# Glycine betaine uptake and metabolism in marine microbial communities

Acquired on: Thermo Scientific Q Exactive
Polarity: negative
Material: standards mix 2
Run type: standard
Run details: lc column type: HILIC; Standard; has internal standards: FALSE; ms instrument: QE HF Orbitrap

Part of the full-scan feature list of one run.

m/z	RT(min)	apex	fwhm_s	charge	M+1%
141.0004	2.69	1.2e5	10	-	-
68.0130	2.70	7.5e5	7	-	-
82.0286	2.70	7.1e5	6	-	-
111.0552	2.70	6.7e5	5	-	-
81.0446	2.70	6.1e5	6	-	-
150.0664	2.70	6.0e5	6	-	-
134.0349	2.70	5.4e5	7	-	-
95.0239	2.70	4.4e5	6	-	-
107.0239	2.70	3.7e5	9	-	-
99.0188	2.70	3.4e5	11	-	-
74.0235	2.70	2.8e5	9	-	-
333.1194	2.70	2.5e5	5	-	-
239.1062	2.70	1.2e5	7	-	-
63.9995	2.72	1.6e5	4	-	-
165.0186	2.73	3.5e5	84	-	-
113.0597	2.73	2.4e5	12	-	-
74.9926	2.73	1.3e5	6	-	-
208.0612	2.76	1.2e5	7	-	-
60.9567	2.78	3.6e5	39	-	-
560.8759	2.78	2.2e5	26	-	-
286.9700	2.78	1.7e5	15	-	-
328.1436	2.79	4.3e5	9	-	-
114.0185	2.79	2.2e5	21	-	-
61.0361	2.79	2.1e5	17	-	-
117.0182	2.79	1.6e5	56	-	-
267.1201	2.79	1.6e5	31	-	-
214.0796	2.79	1.0e5	7	-	-
185.0449	2.81	2.6e5	18	-	-
60.9798	2.82	2.8e5	13	-	-
227.8935	2.82	2.2e5	30	-	-
134.0460	2.84	8.5e5	4	-	-
240.1007	2.84	2.6e5	11	-	-
226.1059	2.84	2.2e5	9	-	-
304.9264	2.84	1.3e5	21	-	-
346.1002	2.85	3.8e5	16	-	-
99.9246	2.85	1.5e5	51	-	-
82.9597	2.85	1.3e5	14	-	-
82.0398	2.88	7.2e5	6	-	-
65.0133	2.88	6.1e5	6	-	-
68.0130	2.88	5.9e5	5	-	-
92.0242	2.88	5.6e5	4	-	-
82.0286	2.88	5.0e5	5	-	-
111.0552	2.88	3.8e5	8	-	-
74.0234	2.88	1.5e5	7	-	-
96.0079	2.88	1.2e5	5	-	-
311.1690	2.88	1.1e5	13	-	-
155.9786	2.90	3.3e5	22	-	-
61.0060	2.90	2.3e5	11	-	-
141.9709	2.91	2.5e5	18	-	-
137.9395	2.91	1.7e5	63	-	-
88.0028	2.93	1.3e5	16	-	-
154.0865	2.93	1.2e5	10	-	-
438.0584	2.95	1.2e5	12	-	-
74.9926	2.95	1.2e5	6	-	-
208.0612	2.96	1.0e5	9	-	-
78.9176	2.98	4.6e5	54	-	-
82.0398	2.99	8.5e5	4	-	-
145.0507	2.99	7.7e5	4	-	-
132.0557	2.99	6.5e5	7	-	-
82.0286	2.99	5.3e5	8	-	-
162.9497	2.99	2.1e5	21	-	-
214.0801	2.99	1.6e5	10	-	-
136.9905	2.99	1.4e5	20	-	-
114.9351	3.01	8.1e5	63	-	-
61.0361	3.01	3.2e5	11	-	-
72.0079	3.01	1.5e5	17	-	-
128.0343	3.02	1.1e5	10	-	-
125.8990	3.02	9.4e4	18	-	-
123.9010	3.04	2.3e5	39	-	-
122.9747	3.04	1.9e5	30	-	-
141.9670	3.05	2.1e5	20	-	-
102.0549	3.05	1.7e5	22	-	-
60.8695	3.08	6.9e5	16	-	-
135.0495	3.13	6.1e5	32	-	-
380.0649	3.13	2.0e5	29	-	-
109.0396	3.15	7.6e5	5	-	-
311.1693	3.15	1.3e5	9	-	-
132.0557	3.16	7.8e5	4	-	-
121.0509	3.16	4.2e5	5	-	-
120.0556	3.16	4.1e5	7	-	-
130.0400	3.16	4.0e5	7	-	-
163.0617	3.16	3.8e5	5	-	-
135.0433	3.18	2.3e5	20	-	-
60.9784	3.18	2.0e5	11	-	-
560.8762	3.18	1.9e5	10	-	-
89.0232	3.19	8.2e4	6	-	-
108.0205	3.21	7.5e5	6	-	-
110.9746	3.21	2.3e5	16	-	-
146.0239	3.21	1.1e5	11	-	-
281.2487	3.21	1.1e5	20	-	-
61.0270	3.22	2.9e5	38	-	-
138.0186	3.22	1.2e5	26	-	-
121.0396	3.27	4.3e5	21	-	-
336.3276	3.27	1.5e5	20	-	-
239.1129	3.27	1.0e5	17	-	-
61.0173	3.30	7.2e5	6	-	-
325.1844	3.30	1.4e5	20	-	-
239.1400	3.30	1.4e5	30	-	-
311.1690	3.31	1.8e5	39	-	-
111.0188	3.31	8.3e4	6	-	-
359.0784	3.33	1.6e5	21	-	-
110.0318	3.33	1.6e5	19	-	-
88.0028	3.33	1.4e5	15	-	-
61.0090	3.34	1.9e5	28	-	-
318.0644	3.34	1.7e5	23	-	-
89.0232	3.34	1.2e5	22	-	-
138.0187	3.34	1.1e5	6	-	-
593.1727	3.36	1.7e5	25	-	-
82.0398	3.37	7.2e5	5	-	-
145.0510	3.37	6.7e5	5	-	-
132.0557	3.37	5.8e5	4	-	-
133.0509	3.37	3.8e5	7	-	-
120.0556	3.37	3.3e5	6	-	-
68.0130	3.37	3.1e5	9	-	-
121.0508	3.37	2.9e5	7	-	-
150.0664	3.37	2.8e5	8	-	-
123.0553	3.37	2.8e5	7	-	-
163.0617	3.37	2.6e5	8	-	-
118.0400	3.37	1.9e5	10	-	-
186.0779	3.37	1.8e5	8	-	-
123.0077	3.37	1.2e5	25	-	-
91.0290	3.39	5.9e5	5	-	-
92.0242	3.39	5.4e5	6	-	-
65.0133	3.39	4.9e5	6	-	-
82.0286	3.39	4.1e5	5	-	-
136.0505	3.39	2.9e5	6	-	-
105.0447	3.39	2.8e5	6	-	-
111.0553	3.39	2.5e5	6	-	-
171.0668	3.39	2.5e5	6	-	-
110.0348	3.39	2.4e5	8	-	-
97.0396	3.39	2.3e5	6	-	-
95.0239	3.39	2.2e5	19	-	-
114.0185	3.39	1.6e5	19	-	-
87.0076	3.39	1.2e5	7	-	-
332.0594	3.39	1.1e5	8	-	-
189.0770	3.39	1.0e5	6	-	-
162.9592	3.39	1.0e5	11	-	-
60.8695	3.42	6.8e5	27	-	-
128.0342	3.42	1.3e5	29	-	-
80.9156	3.45	5.5e5	55	-	-
213.0734	3.47	1.9e5	15	-	-
199.1699	3.48	2.9e5	64	-	-
141.0548	3.48	1.0e5	7	-	-
151.0027	3.50	1.2e5	20	-	-
115.0389	3.51	7.4e5	26	-	-
194.9053	3.51	4.0e5	24	-	-
126.0379	3.51	2.7e5	17	-	-
61.0026	3.56	4.4e5	7	-	-
406.0861	3.56	3.0e5	13	-	-
141.0004	3.56	9.6e4	8	-	-
148.9881	3.57	8.5e4	8	-	-
60.9567	3.59	2.8e5	11	-	-
227.8916	3.61	2.0e5	13	-	-
112.9844	3.64	1.3e5	17	-	-
81.9520	3.64	1.1e5	8	-	-
227.2014	3.65	1.8e5	69	-	-
109.9948	3.65	1.7e5	22	-	-
372.9682	3.65	1.1e5	13	-	-
87.0076	3.65	1.1e5	15	-	-
240.9822	3.67	5.3e5	14	-	-
208.9213	3.67	3.4e5	8	-	-
60.8695	3.68	6.6e5	9	-	-
445.1105	3.68	1.8e5	8	-	-
60.9571	3.70	2.4e5	7	-	-
80.0105	3.71	1.3e5	7	-	-
239.1132	3.71	8.1e4	9	-	-
214.0804	3.73	2.0e5	56	-	-
444.6435	3.74	6.1e5	18	-	-
480.9275	3.74	3.0e5	7	-	-
227.8886	3.74	2.1e5	49	-	-
152.0377	3.74	1.3e5	22	-	-
443.6438	3.76	6.1e5	23	-	-
224.8357	3.76	1.1e5	6	-	-
438.8078	3.78	4.1e5	14	-	-
445.6421	3.78	3.3e5	16	-	-
380.7143	3.78	2.9e5	7	-	-
440.8058	3.78	2.3e5	13	-	-
82.0286	3.78	1.8e5	5	-	-
448.6388	3.78	1.8e5	18	-	-
217.8355	3.78	1.7e5	22	-	-
123.0553	3.78	1.2e5	5	-	-
312.8706	3.79	3.9e5	16	-	-
315.8701	3.79	3.2e5	7	-	-
336.3273	3.79	1.4e5	5	-	-
337.7402	3.81	3.0e5	9	-	-
172.0397	3.81	2.3e5	27	-	-
92.0494	3.81	1.6e5	84	-	-
190.0505	3.81	1.4e5	11	-	-
446.6404	3.82	3.9e5	13	-	-
215.8373	3.82	3.5e5	23	-	-
403.8871	3.82	1.6e5	7	-	-
60.9749	3.84	1.2e5	8	-	-
498.8363	3.85	7.2e5	10	-	-
227.8302	3.85	2.6e5	11	-	-
107.0351	3.90	6.5e5	6	-	-
123.0552	3.90	1.9e5	5	-	-
102.0549	3.90	1.5e5	20	-	-
144.0446	3.90	1.3e5	19	-	-
60.8695	3.91	6.2e5	9	-	-
154.0865	3.91	1.6e5	60	-	-
61.0049	3.92	3.2e5	10	-	-
276.7992	3.94	1.9e5	14	-	-
211.8821	3.94	1.5e5	10	-	-
60.9740	3.94	1.5e5	8	-	-
157.0116	3.94	9.3e4	5	-	-
114.9351	3.97	6.7e5	14	-	-
61.0174	3.98	8.5e5	6	-	-
211.0581	3.98	4.0e5	15	-	-
60.9570	3.98	2.7e5	9	-	-
227.8850	3.98	2.2e5	24	-	-
91.0290	4.00	6.5e5	4	-	-
120.0556	4.00	5.9e5	10	-	-
121.0509	4.00	5.4e5	6	-	-
105.0447	4.00	4.3e5	11	-	-
149.0590	4.00	2.8e5	16	-	-
134.0350	4.00	2.5e5	10	-	-
258.0667	4.00	1.7e5	8	-	-
325.1844	4.00	1.5e5	13	-	-
60.8695	4.03	4.8e5	10	-	-
133.0383	4.05	3.2e5	17	-	-
88.0028	4.06	1.5e5	31	-	-
298.0035	4.06	1.2e5	4	-	-
168.0214	4.09	1.4e5	5	-	-
83.0127	4.11	1.4e5	9	-	-
112.9845	4.11	1.4e5	14	-	-
129.0547	4.12	2.5e5	36	-	-
82.0286	4.12	1.9e5	17	-	-
187.9993	4.14	5.3e5	24	-	-
132.0557	4.14	5.0e5	5	-	-
213.0728	4.14	1.7e5	9	-	-
250.9956	4.15	1.9e5	32	-	-
336.3274	4.18	1.4e5	10	-	-
74.0316	4.20	4.5e5	23	-	-
315.0884	4.20	4.0e5	12	-	-
167.0167	4.20	2.3e5	25	-	-
265.9436	4.20	2.3e5	13	-	-
61.0092	4.20	1.3e5	20	-	-
114.9351	4.21	5.6e5	4	-	-
152.0378	4.21	1.9e5	9	-	-
100.0029	4.21	1.9e5	25	-	-
239.1400	4.21	1.3e5	7	-	-
239.1128	4.21	8.8e4	25	-	-
71.0126	4.23	1.7e5	6	-	-
333.0437	4.23	1.5e5	9	-	-
87.0076	4.23	1.3e5	11	-	-
72.0079	4.23	1.3e5	16	-	-
355.0253	4.24	4.7e5	15	-	-
112.0222	4.24	2.6e5	10	-	-
134.8936	4.24	1.5e5	25	-	-
80.0105	4.24	1.1e5	5	-	-
100.0393	4.24	1.1e5	13	-	-
60.9740	4.26	1.3e5	15	-	-
89.0232	4.26	1.3e5	26	-	-
106.9796	4.26	1.3e5	9	-	-
95.0239	4.27	1.4e5	14	-	-
281.2488	4.29	1.5e5	16	-	-
65.9972	4.29	1.2e5	8	-	-
91.0290	4.30	7.3e5	4	-	-
82.0398	4.30	7.2e5	4	-	-
120.0556	4.30	5.2e5	4	-	-
92.0241	4.30	4.7e5	6	-	-
145.0510	4.30	4.6e5	5	-	-
135.0495	4.30	4.2e5	25	-	-
105.0446	4.30	3.8e5	6	-	-
171.0669	4.30	3.3e5	11	-	-
133.0509	4.30	3.2e5	5	-	-
147.0667	4.30	3.1e5	6	-	-
148.0508	4.30	3.0e5	9	-	-
186.0779	4.30	2.9e5	10	-	-
131.0353	4.30	2.5e5	11	-	-
159.0666	4.30	2.5e5	6	-	-
138.0662	4.30	2.0e5	4	-	-
111.0553	4.30	2.0e5	15	-	-
99.0188	4.30	1.5e5	16	-	-
125.0346	4.30	1.4e5	32	-	-
189.0773	4.30	1.2e5	10	-	-
227.9922	4.32	1.6e5	23	-	-
135.0434	4.32	1.4e5	30	-	-
336.3276	4.35	1.1e5	8	-	-
61.0269	4.36	2.9e5	65	-	-
272.0769	4.36	1.6e5	19	-	-
114.9351	4.38	6.8e5	29	-	-
80.0105	4.38	1.2e5	9	-	-
174.0553	4.39	2.7e5	22	-	-
130.0400	4.42	4.2e5	5	-	-
118.0400	4.42	3.6e5	4	-	-
96.9762	4.42	1.4e5	63	-	-
102.0549	4.42	1.3e5	43	-	-
146.0237	4.45	1.2e5	27	-	-
131.0703	4.48	3.1e5	26	-	-
227.8859	4.50	2.1e5	27	-	-
61.0268	4.51	2.8e5	13	-	-
61.0164	4.53	8.3e5	7	-	-
239.1128	4.53	1.0e5	24	-	-
60.8695	4.54	5.9e5	21	-	-
141.0004	4.54	1.0e5	28	-	-
65.0133	4.56	5.1e5	15	-	-
74.0235	4.56	1.6e5	16	-	-
91.0290	4.57	6.6e5	7	-	-
136.0506	4.57	3.8e5	14	-	-
87.0076	4.57	1.2e5	14	-	-
80.9156	4.57	1.2e5	14	-	-
144.0558	4.59	1.7e5	9	-	-
146.0715	4.59	1.7e5	9	-	-
239.1063	4.59	1.2e5	17	-	-
60.9474	4.61	4.1e5	25	-	-
61.0358	4.61	3.8e5	35	-	-
61.0090	4.61	1.4e5	16	-	-
61.0270	4.64	2.5e5	10	-	-
82.0399	4.65	8.4e5	4	-	-
91.0290	4.65	8.4e5	8	-	-
92.0242	4.65	6.1e5	7	-	-
68.0130	4.65	5.0e5	4	-	-
111.0553	4.65	3.7e5	12	-	-
124.0506	4.65	3.0e5	8	-	-
117.9276	4.65	2.6e5	71	-	-
143.0704	4.65	2.5e5	37	-	-
136.0336	4.65	2.1e5	21	-	-
72.0079	4.65	1.7e5	8	-	-
167.0568	4.65	8.9e4	7	-	-
134.8937	4.67	8.4e4	11	-	-
104.0423	4.70	5.1e5	25	-	-
61.0270	4.70	3.0e5	13	-	-
187.0606	4.71	7.0e5	31	-	-
120.0556	4.71	6.7e5	5	-	-
145.0510	4.71	6.2e5	11	-	-
121.0508	4.71	5.1e5	8	-	-
163.0617	4.71	4.1e5	6	-	-
159.0665	4.71	3.7e5	12	-	-
171.0668	4.71	3.5e5	7	-	-
147.0667	4.71	2.8e5	12	-	-
188.9387	4.73	1.0e5	12	-	-
194.9053	4.75	3.0e5	49	-	-
162.9592	4.75	1.3e5	24	-	-
117.0546	4.76	4.6e5	24	-	-
249.9702	4.76	3.3e5	53	-	-
325.1843	4.76	1.3e5	29	-	-
146.0237	4.76	1.1e5	9	-	-
281.2485	4.78	1.3e5	11	-	-
172.9573	4.78	1.3e5	16	-	-
560.8759	4.79	1.9e5	76	-	-
336.3273	4.81	1.6e5	19	-	-
61.0367	4.83	1.4e5	13	-	-
60.8695	4.84	6.3e5	9	-	-
99.0076	4.86	1.3e5	23	-	-
88.0028	4.87	1.6e5	44	-	-
114.9351	4.89	6.6e5	27	-	-
121.0508	4.89	5.5e5	6	-	-
117.0546	4.89	4.3e5	11	-	-
214.0804	4.91	2.2e5	11	-	-
95.9790	4.92	3.0e5	53	-	-
227.8834	4.94	2.6e5	31	-	-
80.0105	4.97	1.5e5	48	-	-
167.0567	4.97	1.1e5	9	-	-
61.0172	4.99	7.2e5	5	-	-
239.1398	5.00	1.5e5	5	-	-
61.0269	5.02	3.0e5	7	-	-
87.0076	5.02	1.1e5	20	-	-
131.0353	5.03	8.6e5	5	-	-
133.0509	5.03	8.3e5	4	-	-
130.0400	5.03	8.1e5	4	-	-
150.0663	5.03	7.4e5	3	-	-
118.0400	5.03	7.2e5	6	-	-
134.0349	5.03	7.0e5	4	-	-
157.0511	5.03	7.0e5	6	-	-
159.0666	5.03	7.0e5	4	-	-
186.0778	5.03	6.8e5	5	-	-
123.0553	5.03	6.7e5	4	-	-
147.0667	5.03	6.7e5	5	-	-
148.0506	5.03	6.7e5	8	-	-
136.0506	5.03	6.0e5	3	-	-
124.0506	5.03	5.0e5	4	-	-
65.0133	5.03	4.4e5	5	-	-
82.0286	5.03	4.3e5	18	-	-
122.0349	5.03	4.2e5	5	-	-
96.0556	5.03	4.1e5	5	-	-
110.0347	5.03	4.1e5	5	-	-
138.0662	5.03	3.9e5	3	-	-
68.0130	5.03	3.5e5	16	-	-
111.0552	5.03	3.1e5	22	-	-
125.0345	5.03	2.2e5	12	-	-
213.0730	5.05	1.8e5	10	-	-
102.0548	5.05	1.3e5	16	-	-
123.9010	5.05	9.7e4	15	-	-
89.0232	5.08	1.7e5	45	-	-
61.0270	5.10	2.8e5	17	-	-
92.0242	5.11	5.8e5	4	-	-
123.0554	5.11	4.4e5	6	-	-
105.0446	5.11	4.2e5	4	-	-
81.0446	5.11	3.6e5	4	-	-
114.0185	5.11	2.8e5	18	-	-
87.0189	5.13	1.1e5	10	-	-
96.9589	5.14	1.0e5	6	-	-
112.9845	5.17	1.7e5	70	-	-
138.0187	5.19	1.9e5	97	-	-
311.1689	5.19	1.8e5	18	-	-
328.0643	5.20	2.2e5	22	-	-
239.1398	5.20	1.3e5	16	-	-
555.1682	5.22	1.1e5	11	-	-
348.0136	5.22	9.8e4	12	-	-
